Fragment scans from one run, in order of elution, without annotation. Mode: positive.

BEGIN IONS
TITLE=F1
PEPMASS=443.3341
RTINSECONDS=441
90.981 13
113.000 23
116.074 12
174.135 13
229.036 13
261.141 17
285.160 12
297.033 12
314.127 11
334.100 11
367.210 8
376.412 12
376.652 6
377.892 5
399.188 17
407.333 11
410.264 34
436.150 9
441.206 17
441.303 11
441.357 15
441.738 9
443.335 100
END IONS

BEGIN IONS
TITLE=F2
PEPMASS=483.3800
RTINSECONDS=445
149.023 6
152.943 6
165.131 10
175.949 8
184.072 6
194.938 5
220.934 7
226.147 4
236.903 7
262.916 7
266.961 12
268.896 4
295.159 10
313.108 5
316.129 8
320.034 11
322.309 5
323.232 5
339.145 9
374.348 5
385.211 10
404.809 7
429.925 7
441.264 6
444.304 7
455.354 8
465.368 3
466.390 6
481.267 9
481.331 5
483.380 100
END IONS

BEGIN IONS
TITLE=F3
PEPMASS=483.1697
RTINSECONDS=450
156.084 16
164.920 18
194.943 27
201.084 19
225.109 18
227.120 18
232.930 20
240.073 18
241.092 27
263.092 18
279.886 16
287.127 20
293.171 18
310.761 5
311.144 18
313.142 26
325.201 14
341.158 31
342.174 11
344.390 7
345.177 12
347.193 100
348.195 49
348.836 18
426.172 9
427.076 12
439.241 18
462.301 11
462.849 19
465.308 16
480.308 15
481.320 20
END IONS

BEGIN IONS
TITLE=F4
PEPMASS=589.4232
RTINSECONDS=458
107.088 13
158.962 13
163.109 10
205.160 13
228.951 16
229.165 16
232.898 9
249.147 10
272.932 12
275.169 12
289.145 10
300.903 9
315.146 8
318.938 9
319.038 8
323.224 7
330.167 10
333.197 15
346.889 11
360.886 9
378.340 9
378.901 14
385.152 6
442.326 8
445.294 14
446.812 10
492.317 8
503.405 11
506.294 13
506.876 9
507.316 12
519.164 10
535.262 7
578.848 11
587.316 9
589.428 100
END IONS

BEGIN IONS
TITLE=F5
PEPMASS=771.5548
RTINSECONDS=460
124.040 15
158.958 11
216.924 11
226.947 17
226.957 27
228.961 13
243.942 14
275.906 13
278.883 16
289.152 13
294.948 15
303.139 10
344.137 10
352.151 12
362.939 11
373.202 9
413.246 10
430.912 18
434.796 15
436.894 10
460.859 10
479.173 15
498.840 12
498.969 13
509.287 10
585.226 15
598.365 9
621.455 8
670.165 8
675.218 9
675.498 12
725.530 10
757.228 12
767.437 12
769.429 8
771.558 100
END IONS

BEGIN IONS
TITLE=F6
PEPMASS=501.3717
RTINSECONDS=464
158.963 10
199.994 8
226.938 11
229.011 15
239.098 16
285.142 8
287.125 16
299.196 100
300.193 8
303.713 10
311.177 11
364.179 8
367.178 10
381.190 14
387.268 13
408.235 9
427.316 4
433.372 14
435.114 10
454.348 12
455.197 7
458.140 8
458.259 8
498.328 7
499.283 11
END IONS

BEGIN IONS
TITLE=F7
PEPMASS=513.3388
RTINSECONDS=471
158.960 12
175.960 15
297.150 11
309.348 5
324.052 11
358.212 8
379.151 15
399.267 5
464.206 10
471.256 8
472.120 10
491.167 10
494.511 6
510.828 11
511.287 6
511.499 8
513.344 100
END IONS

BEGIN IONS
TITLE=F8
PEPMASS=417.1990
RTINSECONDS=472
137.017 20
150.126 16
194.947 19
219.211 20
233.260 14
311.186 25
336.290 12
349.211 100
350.214 51
351.213 15
358.877 5
372.254 15
393.195 12
401.286 8
410.726 9
415.303 19
415.318 13
415.326 21
END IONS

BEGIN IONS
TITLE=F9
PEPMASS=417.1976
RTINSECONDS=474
122.012 20
226.954 9
240.908 13
277.115 17
315.155 11
335.148 15
339.293 12
349.208 100
350.217 21
356.196 16
359.245 8
361.198 10
369.242 9
377.189 11
400.354 12
415.331 11
END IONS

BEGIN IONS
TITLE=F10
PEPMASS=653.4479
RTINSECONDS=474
174.956 9
219.173 12
242.933 8
283.160 12
294.948 7
302.280 8
348.185 9
348.854 12
349.158 9
349.211 100
350.216 33
350.320 6
351.217 8
351.285 6
365.188 11
373.233 9
398.890 6
417.192 5
430.909 6
459.173 7
485.189 9
495.185 8
499.174 6
515.133 9
517.345 8
518.187 12
521.172 11
550.291 11
563.313 8
594.167 9
605.833 6
607.269 11
610.327 9
624.829 7
651.239 9
651.351 14
END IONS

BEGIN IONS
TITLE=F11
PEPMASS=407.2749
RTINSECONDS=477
148.116 13
149.021 21
193.123 13
217.047 16
221.118 11
223.087 18
239.163 22
247.138 7
263.129 13
281.171 29
286.943 5
297.167 14
307.150 12
309.086 12
319.191 38
320.200 17
321.196 26
321.746 6
322.201 14
323.147 13
325.212 22
332.283 9
337.206 100
338.204 18
342.865 10
347.253 17
351.214 12
363.243 8
END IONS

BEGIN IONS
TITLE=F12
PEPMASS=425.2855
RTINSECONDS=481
158.960 9
162.106 13
167.101 11
189.015 13
200.081 10
220.936 12
226.953 14
247.923 13
273.024 9
281.173 12
288.921 10
313.217 6
315.121 10
316.848 11
319.855 5
332.148 13
355.279 9
369.213 6
389.080 8
395.255 8
423.204 7
425.284 100
END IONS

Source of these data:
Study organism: Scleractinia
MS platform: maXis
Study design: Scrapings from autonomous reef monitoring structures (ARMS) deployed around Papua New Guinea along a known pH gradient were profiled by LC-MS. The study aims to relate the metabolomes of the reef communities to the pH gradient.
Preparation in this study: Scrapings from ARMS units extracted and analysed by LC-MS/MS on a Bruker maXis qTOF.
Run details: method: maXis qTOF LC-MS; material: ARMS unit scrapings; setting: coral reef with pH gradient, Papua New Guinea
Data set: Papua New Guinea pH gradient ARMS
